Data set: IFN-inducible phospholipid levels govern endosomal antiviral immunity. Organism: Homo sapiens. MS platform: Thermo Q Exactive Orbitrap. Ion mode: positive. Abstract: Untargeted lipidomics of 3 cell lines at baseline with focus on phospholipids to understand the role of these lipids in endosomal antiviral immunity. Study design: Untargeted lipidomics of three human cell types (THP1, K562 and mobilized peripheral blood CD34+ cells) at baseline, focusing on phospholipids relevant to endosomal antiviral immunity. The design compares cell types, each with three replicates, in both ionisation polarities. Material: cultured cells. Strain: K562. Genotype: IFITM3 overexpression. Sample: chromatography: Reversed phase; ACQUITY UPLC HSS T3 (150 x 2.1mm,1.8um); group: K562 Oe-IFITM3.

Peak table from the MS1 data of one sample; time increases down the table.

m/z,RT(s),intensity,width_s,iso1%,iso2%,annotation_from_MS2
286.9481,808,1.5e5,5,-,-,
218.0702,808,1.5e5,6,-,-,
158.9725,808,1.4e5,5,-,-,
163.9685,808,1.3e5,5,-,-,
217.1113,808,1.3e5,5,-,-,
344.9846,808,1.1e5,5,-,-,
363.9549,808,1.1e5,4,-,-,
240.9755,808,1.1e5,6,-,-,
199.0013,809,9.3e5,7,5,39,
218.0324,809,2.9e5,7,-,-,
181.0284,809,2.4e5,5,-,-,
280.9543,809,2.1e5,5,-,-,
241.0360,809,1.9e5,6,-,-,
203.1129,809,1.2e5,5,-,-,
362.9571,809,1.1e5,5,-,-,
220.0280,809,1.1e5,6,-,-,
217.0119,809,1.1e5,7,-,-,
221.2224,810,1.1e7,9,12,1,
207.2068,810,2.2e6,7,11,-,
140.1047,810,1.6e5,10,-,-,
132.1331,810,1.1e5,9,-,-,
284.9725,810,1.1e5,8,-,-,
142.9386,812,2.0e5,5,-,-,
193.1912,812,1.9e5,7,11,-,
179.1755,812,1.4e5,6,9,-,
128.9537,812,3.4e5,3,-,-,
277.1758,812,2.4e5,3,-,-,
133.1418,813,7.5e5,10,-,-,
234.9180,817,1.2e5,13,-,-,
146.1652,819,7.7e5,9,8,-,C7H20N3+
164.9302,824,2.6e5,14,-,-,
142.9482,826,1.3e5,15,-,-,
170.1541,858,4.3e5,19,-,-,
170.1541,865,4.1e5,10,-,-,
170.1541,871,4.0e5,10,-,-,
170.1541,881,3.8e5,19,-,-,
